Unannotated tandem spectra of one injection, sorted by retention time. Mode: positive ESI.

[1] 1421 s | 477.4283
# mass/charge,Abund
475.4097,24
477.4276,1000

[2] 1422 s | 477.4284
# mass/charge,Abund
475.4120,20
477.4283,1000

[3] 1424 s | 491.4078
# mass/charge,Abund
489.4299,29
491.4074,1000

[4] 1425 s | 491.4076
# mass/charge,Abund
491.4073,1000

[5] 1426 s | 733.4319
# mass/charge,Abund
417.2084,57
431.1865,121
432.1923,74
433.2387,133
434.2444,95
445.2023,193
445.2388,51
446.2096,82
447.2157,97
459.2188,83
460.2238,154
461.2336,77
462.2382,50
505.2233,65
733.4327,1000

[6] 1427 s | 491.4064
# mass/charge,Abund
491.4076,1000
491.4423,42

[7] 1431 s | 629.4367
# mass/charge,Abund
90.9768,138
561.4492,1000
562.4532,347
563.4566,65
627.5311,47

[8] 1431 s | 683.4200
# mass/charge,Abund
613.4802,50
614.4827,26
683.4201,1000

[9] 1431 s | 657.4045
# mass/charge,Abund
90.9770,90
587.4647,902
588.4677,472
589.4705,114
655.5623,152
657.4039,1000

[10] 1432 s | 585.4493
# mass/charge,Abund
333.2402,22
583.4326,37
583.5064,33
585.4485,1000

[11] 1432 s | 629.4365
# mass/charge,Abund
90.9768,149
561.4492,1000
562.4523,378
563.4530,67
627.5344,34

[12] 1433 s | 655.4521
# mass/charge,Abund
90.9763,98
587.4643,1000
588.4669,391
589.4695,98

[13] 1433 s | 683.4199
# mass/charge,Abund
683.4197,1000
683.5462,6

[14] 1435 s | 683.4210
# mass/charge,Abund
683.4202,1000
683.5437,18

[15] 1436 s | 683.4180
# mass/charge,Abund
595.3756,29
596.3796,13
613.4798,7
621.4273,5
636.4514,53
637.4553,23
638.4578,6
683.4202,1000

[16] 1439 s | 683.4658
# mass/charge,Abund
432.3012,55
595.3770,521
596.3802,217
597.3830,41
613.4824,28
614.4836,27
621.4283,185
622.4314,69
636.4520,1000
637.4556,457
638.4583,123

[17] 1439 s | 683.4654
# mass/charge,Abund
432.3000,57
595.3761,507
596.3798,230
597.3826,50
613.4810,32
621.4281,184
622.4308,84
623.4329,24
636.4515,1000
637.4549,424
638.4573,109

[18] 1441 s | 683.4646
# mass/charge,Abund
432.3006,40
595.3759,533
596.3803,220
597.3828,51
621.4274,180
622.4308,67
636.4514,1000
637.4551,382
638.4590,111

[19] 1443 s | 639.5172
# mass/charge,Abund
639.4044,41
639.5161,1000
639.5676,67

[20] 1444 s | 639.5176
# mass/charge,Abund
637.5500,38
639.5174,1000

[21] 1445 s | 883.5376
# mass/charge,Abund
226.9517,67
417.2066,49
431.1868,128
432.1909,73
433.2380,118
434.2423,112
445.2017,147
446.2086,155
447.2160,144
448.2224,60
459.2180,248
460.2249,398
461.2310,381
462.2336,104
473.2321,59
474.2375,48
477.2284,64
505.2226,206
533.2546,394
534.2583,159
592.2681,64
593.2751,444
594.2792,181
883.5366,1000

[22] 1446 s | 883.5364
# mass/charge,Abund
226.9523,96
417.2079,53
431.1867,144
431.2222,43
432.1917,77
432.2306,44
433.1989,50
433.2375,220
434.2435,92
445.2032,189
446.2094,153
447.2163,145
448.2219,51
459.2184,230
460.2253,434
461.2321,366
462.2360,86
473.2339,67
491.2434,67
505.2242,198
506.2275,82
533.2552,410
534.2582,164
592.2684,119
593.2766,427
594.2800,130
883.5370,1000

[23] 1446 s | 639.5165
# mass/charge,Abund
637.5030,43
639.5179,1000

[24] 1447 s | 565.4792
# mass/charge,Abund
119.0858,60
226.9521,406
281.2092,1000
282.2136,163
565.4803,690

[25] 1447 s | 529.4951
# mass/charge,Abund
527.4795,104
529.4955,1000

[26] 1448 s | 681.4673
# mass/charge,Abund
90.9767,63
595.3759,135
596.3791,58
613.4804,1000
614.4852,417
615.4879,78
625.3872,49
636.4511,270
637.4527,73

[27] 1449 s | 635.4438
# mass/charge,Abund
226.9520,36
228.1122,21
243.1363,38
430.2827,50
431.2888,19
579.3826,115
580.3843,39
605.3970,112
606.4000,48
633.4551,34
635.4439,1000

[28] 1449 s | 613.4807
# mass/charge,Abund
611.5368,96
613.4810,1000

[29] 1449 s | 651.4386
# mass/charge,Abund
649.4487,33
649.5320,20
651.4382,1000

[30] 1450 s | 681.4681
# mass/charge,Abund
90.9767,62
595.3752,125
596.3790,44
613.4802,1000
614.4833,367
615.4860,77
621.4291,43
636.4509,350
637.4532,102

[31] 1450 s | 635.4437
# mass/charge,Abund
226.9523,5
228.1123,21
228.1499,19
243.1362,42
244.1403,10
359.2208,7
377.2833,10
430.2852,63
431.2888,19
547.3169,7
563.3479,9
575.3516,7
577.3649,12
578.3690,9
579.3818,128
580.3847,48
581.3876,10
605.3968,123
606.4000,58
607.4030,12
620.4200,15
633.4555,9
635.4442,1000

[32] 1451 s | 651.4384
# mass/charge,Abund
523.2819,23
537.2974,9
538.3061,12
649.4495,10
651.4385,1000

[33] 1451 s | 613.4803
# mass/charge,Abund
81.0699,54
611.5385,170
613.4808,1000

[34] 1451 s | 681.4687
# mass/charge,Abund
90.9767,61
595.3763,177
596.3800,50
613.4808,1000
614.4843,380
615.4875,82
621.4297,53
622.4294,35
636.4509,429
637.4553,158

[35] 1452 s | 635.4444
# mass/charge,Abund
228.1125,22
228.1489,20
243.1366,50
244.1395,11
377.2847,10
387.2295,5
401.2445,5
430.2852,89
431.2885,20
563.3481,9
575.3490,8
577.3652,11
578.3713,7
579.3815,151
580.3847,58
581.3883,14
605.3969,123
606.4003,60
607.4033,11
620.4208,14
635.4439,1000

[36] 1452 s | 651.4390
# mass/charge,Abund
523.2808,21
524.2875,10
537.2975,6
538.3038,10
649.4482,6
651.4380,1000

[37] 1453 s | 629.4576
# mass/charge,Abund
57.0699,26
165.0910,50
221.1536,41
257.1528,30
261.0551,31
275.0704,29
281.1895,28
303.1378,28
313.1221,25
317.1186,29
359.2026,31
387.1971,36
415.2625,43
429.2438,27
443.2564,56
461.2704,50
471.3257,86
472.3290,30
485.3060,28
499.3213,109
500.3255,55
501.3003,33
511.3585,26
517.3314,47
518.3358,37
527.3889,147
528.3942,53
555.3834,181
556.3870,70
573.3934,56
574.3989,25
583.4507,83
584.4562,34
611.4460,1000
612.4493,485
613.4527,111

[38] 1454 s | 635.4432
# mass/charge,Abund
228.1124,23
228.1492,30
243.1360,57
244.1399,8
377.2845,9
387.2299,6
401.2453,7
430.2850,115
431.2885,34
547.3184,5
563.3484,10
575.3495,9
577.3654,12
578.3708,9
579.3815,199
580.3849,78
581.3887,15
605.3962,145
606.3997,66
607.4031,14
620.4199,10
621.4218,5
635.4440,1000

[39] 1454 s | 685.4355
# mass/charge,Abund
74.0967,11
685.4355,1000

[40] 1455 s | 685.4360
# mass/charge,Abund
685.4357,1000

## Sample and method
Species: Pseudo-nitzschia multistriata
Instrument: Bruker Daltonics maXis series
Run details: material: cell pellet endo-metabolites; medium: artificial sea water
Project: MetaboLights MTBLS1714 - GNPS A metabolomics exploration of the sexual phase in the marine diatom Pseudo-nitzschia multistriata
